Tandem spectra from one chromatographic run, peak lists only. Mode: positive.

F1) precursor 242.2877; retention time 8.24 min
ProductMz,Relative intensity
86.1110,7.0
90.0479,6.8
95.0223,10.1
97.0010,6.1
113.0078,4.9
123.0885,6.3
129.0538,4.4
130.0647,6.3
131.0352,6.3
147.0462,4.9
159.0538,6.1
174.0732,5.4
214.1251,4.4
242.2880,100.0

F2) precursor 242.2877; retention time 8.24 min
ProductMz,Relative intensity
75.0338,5.5
77.0154,5.1
85.1089,10.8
125.0190,4.4
127.0405,7.3
129.0517,6.6
242.2884,100.0

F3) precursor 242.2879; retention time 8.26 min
ProductMz,Relative intensity
111.0426,8.7
131.0328,4.2
149.0638,4.5
160.0970,14.8
180.1054,4.5
198.1940,5.2
210.1188,8.0
215.1231,5.4
226.1395,5.2
242.2869,100.0

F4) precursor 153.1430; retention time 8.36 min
ProductMz,Relative intensity
98.1092,13.7
107.0573,9.1
111.0933,4.6
124.0932,4.8
125.1085,7.1
153.1442,100.0

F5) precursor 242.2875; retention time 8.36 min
ProductMz,Relative intensity
85.1061,8.0
95.0107,7.0
111.0279,8.0
113.0311,8.3
115.0172,7.0
131.0300,4.0
145.0495,6.6
160.0879,5.0
223.1684,11.3
242.2902,100.0

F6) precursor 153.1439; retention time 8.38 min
ProductMz,Relative intensity
95.0945,10.3
99.0085,5.2
105.0479,7.8
108.0893,9.2
125.1136,15.5
153.1439,100.0

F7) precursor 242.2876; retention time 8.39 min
ProductMz,Relative intensity
113.0245,6.4
114.1355,6.9
115.0219,4.6
118.0590,5.6
129.0541,8.7
135.0886,6.7
143.0652,5.1
145.0479,4.4
160.0925,11.5
185.0938,6.4
216.1382,6.7
220.9998,7.4
223.1672,4.6
242.2862,100.0

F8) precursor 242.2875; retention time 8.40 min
ProductMz,Relative intensity
85.1088,5.0
95.0120,6.0
111.0407,4.4
118.0714,6.9
129.0510,17.7
131.0499,5.0
133.0321,4.4
145.0467,6.0
149.0201,3.7
172.9865,3.9
198.0805,3.9
226.1099,6.9
242.2877,100.0

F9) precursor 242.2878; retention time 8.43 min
ProductMz,Relative intensity
85.1053,12.8
107.1321,4.2
111.0431,13.1
113.0149,4.4
115.0193,8.1
129.0530,6.4
178.0909,4.7
215.1535,5.7
223.1667,6.4
242.2863,100.0

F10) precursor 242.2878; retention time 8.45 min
ProductMz,Relative intensity
77.0450,8.5
95.0149,16.6
100.1187,7.5
113.0208,6.8
129.0523,17.6
133.0266,4.6
146.0490,8.1
158.1024,10.7
165.0830,8.5
223.1620,5.9
242.2883,100.0

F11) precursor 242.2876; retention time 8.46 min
ProductMz,Relative intensity
83.0923,4.8
114.0284,3.9
129.0559,12.7
145.0449,3.5
198.2277,6.1
203.0950,13.8
242.2879,100.0

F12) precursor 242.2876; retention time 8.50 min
ProductMz,Relative intensity
95.0932,11.2
111.0412,4.7
112.0405,8.1
129.0511,17.8
130.0705,8.5
145.0498,22.1
164.1489,8.9
184.9985,6.6
242.2879,100.0

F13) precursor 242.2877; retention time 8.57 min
ProductMz,Relative intensity
80.0555,5.9
85.1094,16.7
86.1097,3.2
100.1226,5.0
125.0627,6.7
127.0375,7.3
131.0363,5.6
133.0846,7.0
188.1073,6.2
202.1252,8.8
223.1602,5.6
242.2878,100.0

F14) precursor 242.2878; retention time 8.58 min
ProductMz,Relative intensity
113.0302,7.5
114.0277,3.2
127.0383,7.7
129.0545,7.7
145.0503,5.7
146.0501,6.2
181.1834,4.0
201.1207,4.0
223.1724,5.7
225.1686,5.2
242.2880,100.0

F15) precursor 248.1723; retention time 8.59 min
ProductMz,Relative intensity
81.9724,3.9
83.0560,3.1
83.0707,8.0
103.0401,3.9
107.0679,15.4
124.0926,100.0
125.0970,3.6
148.0926,14.5
149.0799,2.7
150.1074,3.2
165.1159,13.4
189.1158,7.1
230.1422,3.5
233.0667,3.1

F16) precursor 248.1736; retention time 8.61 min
ProductMz,Relative intensity
83.0673,7.8
84.0733,3.5
95.0926,3.4
107.0686,10.3
108.0657,2.6
109.0580,2.8
124.0927,100.0
125.0944,7.8
148.0922,19.3
149.0974,3.2
165.1207,6.4
189.1116,2.8
230.1389,3.6

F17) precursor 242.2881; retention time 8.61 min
ProductMz,Relative intensity
81.0218,4.1
85.1109,6.4
113.0245,2.1
114.0239,2.7
129.0540,19.5
130.0529,5.9
132.0587,4.1
134.0291,5.4
158.0665,4.5
162.0583,2.5
170.1026,3.0
184.1191,5.0
225.1432,2.7
242.2901,100.0

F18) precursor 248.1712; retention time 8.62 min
ProductMz,Relative intensity
83.0674,7.2
84.0502,3.2
107.0674,19.3
108.9577,3.2
124.0932,100.0
125.0894,6.2
148.0652,4.2
148.0930,11.5
149.1050,3.9
159.0596,3.0
165.1200,7.6
166.1195,3.2
192.0834,3.5
230.1467,2.8

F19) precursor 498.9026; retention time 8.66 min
ProductMz,Relative intensity
81.0782,11.0
86.0550,10.1
87.0510,9.2
89.9727,6.1
90.9838,100.0
91.9871,15.5
102.0785,6.3
105.0510,9.4
158.9724,6.7
184.8932,13.5
196.1122,5.8
254.2860,6.1
322.8738,6.5
404.8519,6.5

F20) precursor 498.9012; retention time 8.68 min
ProductMz,Relative intensity
79.0625,8.5
85.0719,7.3
87.0478,9.6
90.9835,100.0
101.0758,16.9
105.0541,8.2
108.9951,8.2
121.1141,9.9
148.1291,7.9
158.9708,32.2
184.8954,7.9
226.9548,48.3
339.2958,9.0
495.5757,9.6

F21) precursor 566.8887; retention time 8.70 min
ProductMz,Relative intensity
85.0339,9.3
90.9837,100.0
91.0619,12.2
107.0886,11.8
142.9449,26.5
158.9704,14.0
185.9940,9.7
226.9549,59.9
282.2841,36.5
283.2711,11.5
310.3139,24.0
311.3185,18.3
362.9293,27.2
387.2516,9.7

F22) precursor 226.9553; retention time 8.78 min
ProductMz,Relative intensity
75.9534,10.4
85.0464,11.5
90.9864,17.4
91.9858,10.4
95.9598,8.9
102.9629,10.4
116.9781,100.0
117.9808,10.7
118.9725,31.1
119.9887,11.5
126.0703,8.9
131.9756,9.6
148.9643,10.4
179.9891,7.8

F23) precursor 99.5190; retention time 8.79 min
ProductMz,Relative intensity
88.0107,16.0
89.0074,6.0
92.9562,18.4
97.0166,100.0
98.0127,40.0

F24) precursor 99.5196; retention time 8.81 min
ProductMz,Relative intensity
74.9442,3.0
79.0013,4.9
80.0027,5.2
88.0105,27.0
89.0077,17.0
92.9540,10.3
94.9507,4.4
97.0166,100.0
98.0161,7.0

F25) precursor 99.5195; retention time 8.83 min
ProductMz,Relative intensity
75.9549,5.8
79.0236,6.6
88.0125,32.3
88.0331,13.8
89.0099,16.4
92.9544,20.8
97.0167,100.0
98.0135,34.5

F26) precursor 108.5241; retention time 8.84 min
ProductMz,Relative intensity
75.0075,7.5
84.0126,8.9
88.0117,37.4
93.0076,7.5
95.0223,5.4
97.0160,100.0
98.0150,15.3
99.9414,7.8
104.0430,5.9
106.0218,62.8
107.0064,7.3

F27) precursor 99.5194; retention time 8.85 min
ProductMz,Relative intensity
76.9431,4.1
88.0109,24.7
88.0307,13.8
89.0107,4.5
92.9540,4.9
96.0077,5.5
97.0160,100.0
97.0368,8.1
98.0144,28.8

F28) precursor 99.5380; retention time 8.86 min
ProductMz,Relative intensity
79.0058,5.4
87.0036,6.5
88.0119,11.9
88.0286,7.4
89.0090,4.3
92.9542,4.7
96.0159,5.4
97.0174,100.0
98.0139,39.8

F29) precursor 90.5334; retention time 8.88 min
ProductMz,Relative intensity
77.0213,20.0
79.0257,32.2
87.0147,43.3
88.0096,42.2
88.0314,100.0
89.0096,78.9

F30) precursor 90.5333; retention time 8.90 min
ProductMz,Relative intensity
79.0233,19.1
87.0099,19.7
88.0135,33.7
88.0322,100.0

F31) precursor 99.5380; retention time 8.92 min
ProductMz,Relative intensity
74.9461,5.8
79.0102,8.3
80.0028,4.2
86.0078,5.2
86.0264,7.5
87.0128,37.7
88.0108,31.4
88.0317,8.6
90.9546,25.3
92.9539,14.3
96.0180,6.8
97.0160,100.0
97.0416,6.6
98.0152,23.5

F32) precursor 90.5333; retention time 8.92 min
ProductMz,Relative intensity
77.0079,24.8
78.0024,23.0
78.0222,18.0
81.9449,15.5
86.0232,7.5
87.0108,20.5
88.0130,52.8
88.0309,100.0

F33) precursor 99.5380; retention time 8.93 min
ProductMz,Relative intensity
74.9457,6.9
79.0010,8.7
86.0116,4.5
87.0114,53.5
87.9937,6.9
88.0153,15.3
88.0292,16.6
90.9548,23.8
91.8703,5.0
92.9549,16.1
96.0170,33.1
96.9231,7.2
97.0171,100.0
98.0129,20.5

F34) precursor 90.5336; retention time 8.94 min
ProductMz,Relative intensity
79.0272,30.7
87.0121,100.0
88.0274,69.3

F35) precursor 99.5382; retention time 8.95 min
ProductMz,Relative intensity
74.9436,10.2
79.0064,9.6
86.0263,11.1
87.0119,40.7
88.0090,46.8
88.0313,57.0
90.9555,8.6
92.9528,8.6
94.9493,5.2
94.9597,5.6
95.0279,6.7
96.0165,32.3
97.0165,100.0
98.0143,17.5

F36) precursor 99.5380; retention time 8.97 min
ProductMz,Relative intensity
74.9471,10.2
86.0265,20.9
87.0116,64.0
88.0124,39.7
88.0310,20.0
89.0093,7.7
90.9550,37.4
91.9578,6.7
92.9560,7.4
95.0169,7.0
96.0173,69.4
97.0160,100.0
97.0356,28.8
98.0154,27.4

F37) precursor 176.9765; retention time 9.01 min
ProductMz,Relative intensity
84.9668,100.0
88.9600,13.7
90.9549,13.4
95.0162,13.0
104.9828,11.2
115.9937,13.4
116.9766,24.2
118.9496,21.7
120.9889,23.8
122.0259,13.7
125.9438,15.5
131.9789,11.6
163.9450,16.2
170.9708,12.6

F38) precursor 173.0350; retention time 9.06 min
ProductMz,Relative intensity
79.0043,34.6
84.9664,31.3
97.0115,18.7
99.0102,100.0
104.0171,36.5
108.9904,23.8
113.9685,21.0
118.9530,16.8
122.0265,62.6
125.9609,20.6
127.0050,41.6
132.0089,49.5
145.0130,21.5
150.0206,82.2

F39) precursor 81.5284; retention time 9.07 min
ProductMz,Relative intensity
76.4945,4.1
76.5228,100.0
78.5199,5.3
79.0260,3.1

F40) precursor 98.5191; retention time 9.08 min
ProductMz,Relative intensity
74.9472,3.5
76.9414,2.9
79.0264,7.5
84.0114,7.9
87.0126,65.1
88.0103,10.3
88.0306,2.7
90.9557,20.7
93.0190,6.3
94.9503,3.0
95.0190,2.9
96.0171,100.0
96.9553,3.4
97.0173,19.4

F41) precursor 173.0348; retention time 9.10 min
ProductMz,Relative intensity
84.9679,84.3
90.9101,14.6
97.0119,24.9
99.0092,100.0
102.9758,21.8
104.0159,27.6
107.9574,30.6
122.0250,92.7
127.0061,25.7
130.9712,24.9
131.9857,16.1
132.0089,26.4
132.0376,19.2
150.0187,74.7

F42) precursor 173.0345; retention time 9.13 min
ProductMz,Relative intensity
80.9987,20.1
84.9677,55.7
88.0212,29.4
99.0098,78.4
102.9765,10.5
104.0157,38.2
108.9916,35.0
115.9636,10.8
117.0204,17.5
122.0237,100.0
127.0046,18.9
132.0080,21.6
148.9833,13.7
150.0208,31.5

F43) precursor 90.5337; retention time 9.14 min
ProductMz,Relative intensity
74.9826,11.4
77.0164,8.4
78.0078,10.5
81.9486,14.8
84.0144,15.6
87.0120,100.0
88.0312,40.5

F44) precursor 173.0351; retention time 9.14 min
ProductMz,Relative intensity
79.0063,14.3
84.9672,19.8
90.9113,13.3
90.9854,12.6
97.0152,18.0
99.0083,25.9
104.0177,26.2
108.9179,20.5
122.0255,100.0
132.0087,40.3
141.9730,10.1
143.9967,11.1
150.0201,36.5
153.9705,10.1

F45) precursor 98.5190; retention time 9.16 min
ProductMz,Relative intensity
77.0084,4.3
78.0072,8.5
81.9453,2.6
84.0099,8.4
86.0141,3.0
87.0116,76.8
88.0103,4.2
88.9603,2.7
90.9546,21.9
93.0164,3.5
95.0167,5.5
96.0171,100.0
96.9523,3.7
97.0158,14.9

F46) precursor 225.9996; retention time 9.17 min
ProductMz,Relative intensity
90.9545,19.3
97.9743,14.0
108.9636,16.3
113.9642,12.3
116.9785,18.8
118.9465,27.1
118.9738,12.5
118.9891,14.3
122.9747,16.5
131.9796,15.8
156.9803,25.1
174.9890,100.0
184.9786,38.6
202.9700,12.0

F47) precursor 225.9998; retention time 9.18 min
ProductMz,Relative intensity
90.9556,33.3
113.9695,22.5
114.9759,21.4
116.9762,50.0
117.9822,23.5
119.9736,20.7
131.9784,23.5
136.9578,33.0
154.9683,21.7
156.9794,20.7
174.9890,100.0
184.9728,25.0
186.9710,20.7
193.0035,24.3

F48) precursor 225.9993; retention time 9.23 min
ProductMz,Relative intensity
84.9680,31.8
90.9553,27.4
104.9649,21.1
116.9793,47.7
117.9847,32.9
118.9469,35.9
136.9592,60.0
156.9801,21.4
158.9941,26.3
174.9899,100.0
176.9863,18.4
184.9705,48.2
186.9588,15.3
196.9938,16.4

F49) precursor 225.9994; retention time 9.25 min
ProductMz,Relative intensity
84.9662,16.7
90.9558,30.8
97.9754,21.0
116.9776,76.2
117.9888,25.4
118.9469,30.5
118.9740,16.4
128.9567,25.6
136.9594,21.5
154.9718,28.0
156.9799,26.4
174.9904,100.0
181.9535,26.9
184.9725,63.9

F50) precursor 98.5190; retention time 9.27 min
ProductMz,Relative intensity
77.9944,4.4
79.0052,3.7
81.9441,5.2
86.9235,4.0
87.0115,100.0
87.9763,2.6
88.0148,11.3
88.9591,3.2
90.9546,22.1
95.0171,8.4
96.0169,78.4
97.0173,7.8

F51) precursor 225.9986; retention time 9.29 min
ProductMz,Relative intensity
90.9546,40.9
97.9728,17.2
113.9743,35.1
116.9812,17.9
117.9848,19.4
118.9496,52.0
135.9499,27.6
136.9614,17.9
151.9693,18.3
156.9809,37.3
163.9473,19.7
174.9874,100.0
180.9598,16.8
184.9718,85.6

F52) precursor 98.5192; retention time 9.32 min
ProductMz,Relative intensity
77.0218,19.1
78.0067,7.9
87.0116,98.6
88.0123,23.2
88.9597,16.7
90.9534,54.1
92.9529,7.1
94.0149,8.7
96.0161,100.0
97.0181,37.2

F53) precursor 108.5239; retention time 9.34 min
ProductMz,Relative intensity
85.9910,7.9
86.0120,14.6
87.0114,100.0
87.0764,7.9
88.0113,7.7
88.9582,7.9
90.9554,13.9
95.0451,11.4
96.0160,52.7
97.0159,14.9
99.9520,7.4
104.0079,8.4
105.0005,7.9
105.0215,15.3

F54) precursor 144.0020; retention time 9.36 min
ProductMz,Relative intensity
79.0078,13.7
84.9667,100.0
89.0004,10.7
98.9694,11.1
100.1197,14.1
102.0209,10.7
104.0122,15.8
119.9157,11.1
120.0320,11.5
120.9840,15.0
121.8893,11.1
121.9717,35.9
122.0225,61.1
131.9775,15.8

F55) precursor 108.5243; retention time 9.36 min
ProductMz,Relative intensity
78.0043,19.3
80.0611,9.5
81.9486,2.6
86.0140,41.7
87.0114,98.8
88.0100,12.4
89.9715,5.5
90.9528,6.2
95.0168,10.5
96.0162,100.0
97.0156,9.0
99.9560,10.7
105.0202,15.7
106.9702,6.2

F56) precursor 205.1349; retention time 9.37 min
ProductMz,Relative intensity
84.9662,100.0
90.9546,15.6
100.9341,13.2
102.9783,22.4
106.9993,21.5
115.9838,12.7
125.0070,12.2
138.9711,15.6
150.9619,15.1
163.9529,12.2
174.9885,92.2
184.9672,13.2
185.9361,13.2
189.9579,12.7

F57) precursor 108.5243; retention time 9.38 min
ProductMz,Relative intensity
77.0100,7.8
78.0077,2.9
84.0005,4.5
86.0134,5.7
87.0110,100.0
90.9526,4.3
94.9368,5.2
95.0208,10.0
95.9895,5.5
96.0164,59.9
99.0220,4.5
99.9546,12.6
105.0218,8.1

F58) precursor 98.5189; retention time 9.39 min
ProductMz,Relative intensity
82.0627,4.4
83.0036,4.9
84.9137,4.0
85.0353,2.4
87.0120,89.6
88.0152,7.6
88.0299,5.1
89.0121,5.8
89.9591,6.2
90.9544,13.7
92.9504,4.2
95.0192,4.4
96.0170,100.0
97.0179,20.9

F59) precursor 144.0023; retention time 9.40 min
ProductMz,Relative intensity
79.0059,23.8
81.0014,19.4
84.9680,100.0
97.0120,36.1
99.0111,52.0
116.9773,15.4
117.0205,22.0
120.0275,31.3
120.9834,28.6
121.9695,62.5
122.0254,55.5
122.9773,11.9
131.9624,26.0
140.9865,18.9

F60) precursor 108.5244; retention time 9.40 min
ProductMz,Relative intensity
81.0782,3.6
86.0151,13.8
87.0118,100.0
88.0123,5.4
93.0159,8.6
95.0174,4.5
96.0170,88.8
97.0167,5.0
98.9600,2.8
99.9567,9.1
105.0220,19.3
106.0198,4.7

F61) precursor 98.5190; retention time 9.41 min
ProductMz,Relative intensity
75.0049,15.6
78.0046,20.3
87.0106,100.0
88.0118,8.8
90.9562,29.1
93.0613,12.5
96.0178,61.2
97.0145,10.0

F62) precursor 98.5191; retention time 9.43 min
ProductMz,Relative intensity
75.0057,4.1
78.0066,13.9
86.0121,4.8
87.0103,51.6
88.0143,4.6
89.0110,12.4
90.9536,25.3
95.0168,7.9
96.0178,100.0
96.1258,4.5
96.9990,4.6
97.0173,9.8

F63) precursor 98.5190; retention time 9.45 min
ProductMz,Relative intensity
75.0016,4.4
78.9887,5.1
80.0293,5.3
87.0111,100.0
88.0127,5.4
88.0310,4.8
88.9972,4.1
89.9701,2.8
90.9549,41.9
93.0130,9.0
94.9508,5.8
96.0163,64.5
96.0821,4.4
97.0152,7.7

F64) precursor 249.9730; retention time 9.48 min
ProductMz,Relative intensity
84.9654,17.3
156.9809,16.5
167.9249,13.7
174.9902,11.4
177.9166,15.0
184.9733,10.6
185.9315,54.5
186.9295,10.6
187.9297,21.2
199.9329,9.0
203.9418,100.0
205.9340,13.4
230.9418,9.6
234.9602,8.3

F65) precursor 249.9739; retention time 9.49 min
ProductMz,Relative intensity
138.9717,23.5
167.9244,23.8
168.9305,20.8
174.9913,39.3
184.9726,13.2
185.9313,61.9
190.9394,10.3
203.9434,100.0
204.9520,24.6
205.9424,13.8
206.9415,13.5
208.9501,22.9
226.9580,23.2
234.9571,14.1

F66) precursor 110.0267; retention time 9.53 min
ProductMz,Relative intensity
78.0072,8.0
79.0056,2.2
86.0134,4.4
87.0117,100.0
88.0116,2.9
90.9568,4.8
95.0184,2.2
96.0169,99.3
97.0187,2.7
99.9539,7.8
105.0218,10.1
106.0218,7.7

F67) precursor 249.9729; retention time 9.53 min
ProductMz,Relative intensity
84.9655,19.9
167.9236,23.8
168.9282,19.9
174.9902,27.6
184.9763,31.7
185.9312,38.1
186.9385,17.3
187.9240,25.2
200.9525,19.7
203.9441,100.0
204.9496,21.7
208.9490,14.1
210.9352,13.8
226.9567,14.1

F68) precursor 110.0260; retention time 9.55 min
ProductMz,Relative intensity
78.0066,6.0
84.0109,2.7
87.0116,100.0
90.9536,5.7
95.0165,3.4
96.0162,71.5
97.0173,2.3
99.9550,7.5
105.0206,6.5
106.0223,3.4

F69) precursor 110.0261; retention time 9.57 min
ProductMz,Relative intensity
78.0063,9.1
84.0107,2.3
86.0156,3.1
87.0116,98.6
88.0146,2.4
90.9548,5.9
95.0198,2.9
96.0165,100.0
99.9539,8.4
105.0214,11.3
106.0212,5.8

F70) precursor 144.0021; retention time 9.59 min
ProductMz,Relative intensity
79.0021,12.4
84.9680,100.0
90.9550,14.7
94.9948,8.8
95.0155,9.1
97.0138,27.3
98.9608,10.3
98.9784,14.7
99.0100,15.0
102.9772,40.6
104.0135,24.1
121.9724,32.9
122.0261,37.4
123.9718,10.3

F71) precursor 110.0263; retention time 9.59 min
ProductMz,Relative intensity
78.0067,9.1
87.0116,100.0
88.0131,3.8
90.9553,6.4
95.0178,2.4
96.0163,85.9
97.0181,5.4
99.9550,4.7
105.0208,6.6
106.0221,2.9
106.9702,2.1

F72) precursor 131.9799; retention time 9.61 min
ProductMz,Relative intensity
80.9977,11.8
86.1039,52.3
89.9448,14.6
89.9727,19.3
90.9538,100.0
97.0133,18.9
100.9495,17.5
107.9544,12.3
108.0312,13.7
113.9713,12.3
117.0208,21.7
118.9717,10.9
121.9727,13.2
122.0272,19.8

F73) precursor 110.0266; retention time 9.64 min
ProductMz,Relative intensity
78.0067,9.0
84.0097,2.1
86.0148,5.0
87.0116,100.0
88.0137,2.1
88.0304,2.2
90.9554,8.1
95.0194,4.5
96.0165,97.2
97.0164,4.7
99.9541,10.8
105.0220,10.4
106.0208,2.1

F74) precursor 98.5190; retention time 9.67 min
ProductMz,Relative intensity
78.0074,4.1
86.0133,3.9
87.0114,100.0
88.9569,3.5
90.9592,6.1
96.0172,81.8
97.0145,6.4

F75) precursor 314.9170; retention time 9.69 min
ProductMz,Relative intensity
84.9670,100.0
174.9065,21.0
182.9350,24.4
210.9204,19.9
228.9363,16.2
261.8921,12.9
263.9113,40.6
265.9081,14.8
266.9161,22.9
279.9277,14.4
281.9196,46.9
291.9048,19.9
294.9218,14.4
312.9365,26.6

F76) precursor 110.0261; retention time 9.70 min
ProductMz,Relative intensity
78.0079,6.7
83.0061,2.6
86.0131,4.6
87.0114,100.0
88.0103,4.6
90.9532,7.8
95.0199,3.4
96.0164,93.4
97.0172,3.5
99.9533,4.1
104.0030,2.8
105.0220,16.6
106.0219,6.2

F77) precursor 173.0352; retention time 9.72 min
ProductMz,Relative intensity
78.9989,12.5
84.9672,100.0
88.0209,23.4
95.0547,15.2
99.0082,11.3
102.9733,27.2
107.0760,13.2
122.0250,49.0
130.9729,18.7
142.9909,22.2
145.0386,12.5
148.9814,14.0
167.9790,13.2
168.0343,12.1

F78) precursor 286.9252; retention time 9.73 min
ProductMz,Relative intensity
204.9478,7.1
216.9416,13.8
234.9523,14.9
236.9491,8.3
237.8867,21.4
244.9415,14.7
245.8956,29.0
245.9480,7.1
246.9075,14.5
263.9049,100.0
264.9110,13.5
265.9035,11.9
268.9170,9.7
281.9211,26.9

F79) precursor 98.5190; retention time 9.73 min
ProductMz,Relative intensity
78.0063,12.8
83.0043,6.7
87.0114,100.0
90.9538,11.9
95.0157,3.3
96.0158,56.5
97.0173,12.1

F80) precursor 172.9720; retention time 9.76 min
ProductMz,Relative intensity
83.0646,11.9
84.9674,100.0
88.0185,11.9
92.9137,10.9
99.0094,31.0
102.9759,21.8
120.9934,11.9
122.0248,29.6
125.9679,27.5
127.0058,34.7
130.9874,12.2
132.0166,13.6
142.9731,11.2
148.9630,11.6

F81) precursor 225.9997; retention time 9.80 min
ProductMz,Relative intensity
90.9554,24.3
108.9649,13.3
113.9719,23.6
116.9800,26.5
118.9482,16.0
118.9717,12.0
128.9597,24.8
131.9792,16.0
135.9552,18.2
136.9584,35.4
141.9636,21.9
154.9639,13.5
174.9910,100.0
184.9740,54.5

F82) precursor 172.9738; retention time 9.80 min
ProductMz,Relative intensity
79.0037,46.9
81.0019,37.7
84.9679,100.0
99.0102,21.7
102.9744,20.8
113.9727,17.9
122.0232,30.9
125.9689,15.9
127.0080,32.4
130.9754,15.0
132.0083,30.0
142.9828,15.5
148.9690,15.0
154.9545,15.9

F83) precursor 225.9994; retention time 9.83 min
ProductMz,Relative intensity
74.9613,14.4
90.9540,18.7
97.9738,25.0
114.9751,19.0
116.9792,17.9
118.9490,38.7
122.9757,12.7
131.9790,10.8
135.9514,11.6
136.9603,28.4
158.9967,11.6
174.9902,100.0
184.9709,46.6
203.9413,14.5

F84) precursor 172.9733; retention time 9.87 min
ProductMz,Relative intensity
84.9667,100.0
88.0191,16.6
90.9528,13.9
99.0085,14.4
102.9753,26.5
106.0217,13.5
107.9542,43.0
118.9161,12.1
122.0304,50.2
125.9660,43.0
135.9904,14.8
145.9571,14.4
150.0198,19.3
160.9354,14.4

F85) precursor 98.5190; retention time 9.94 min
ProductMz,Relative intensity
78.0075,4.3
80.0183,2.0
84.0102,7.2
85.0120,2.2
86.0123,3.8
87.0123,35.1
90.9524,13.7
94.9991,2.7
95.0201,3.8
96.0161,100.0
97.0136,2.5

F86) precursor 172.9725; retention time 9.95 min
ProductMz,Relative intensity
80.9979,15.1
84.9671,100.0
89.9460,27.6
102.9772,52.8
112.9764,15.1
117.9422,19.1
120.9873,39.2
122.0250,31.7
125.9658,15.1
126.9980,19.1
132.0111,30.7
137.9876,15.1
150.0162,15.1
156.9655,17.1

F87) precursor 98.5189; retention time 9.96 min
ProductMz,Relative intensity
78.9942,7.1
83.0567,4.8
86.0132,6.7
87.0119,100.0
89.9591,4.8
90.9537,28.9
94.0146,6.9
96.0158,93.9
97.0027,4.2
97.0185,6.9

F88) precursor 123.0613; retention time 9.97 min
ProductMz,Relative intensity
78.0389,10.7
78.0838,15.6
79.0045,11.6
80.0567,76.9
80.9935,10.7
90.9528,41.8
96.9823,12.9
97.0139,10.2
99.9529,28.9
106.0385,13.3
108.9670,18.7
117.0147,13.8
117.9637,13.3
123.0597,100.0

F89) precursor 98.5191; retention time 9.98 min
ProductMz,Relative intensity
83.0060,8.9
84.0080,7.0
85.0108,6.4
85.9889,8.4
86.0126,8.6
87.0122,100.0
87.0700,11.1
88.0093,18.7
89.9733,7.8
90.9536,49.0
95.0201,8.4
95.0390,6.1
96.0167,90.5
97.0167,33.2

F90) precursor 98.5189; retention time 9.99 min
ProductMz,Relative intensity
78.0063,20.3
79.0254,3.3
86.9844,4.6
87.0112,100.0
88.9585,6.1
89.0077,4.3
90.9534,29.5
95.0096,4.2
96.0160,85.3
97.0169,4.3

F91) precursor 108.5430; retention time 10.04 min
ProductMz,Relative intensity
86.0136,16.5
87.0112,90.8
90.9546,23.4
95.0056,21.6
96.0171,100.0
97.0011,10.1
97.0360,11.9
98.0182,7.3
99.9558,9.2
104.0025,13.3
105.0179,11.0

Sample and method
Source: Mus musculus
Acquired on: impact
Preparation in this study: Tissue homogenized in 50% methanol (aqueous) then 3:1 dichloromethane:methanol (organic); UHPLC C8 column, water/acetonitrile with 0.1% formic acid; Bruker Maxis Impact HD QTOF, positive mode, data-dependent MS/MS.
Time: 8 weeks post-infection
Extract: organic (dichloromethane:methanol 3:1)
Material: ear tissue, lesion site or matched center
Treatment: uninfected control
Project: Leishmania major ear infection Apr 2017
MassIVE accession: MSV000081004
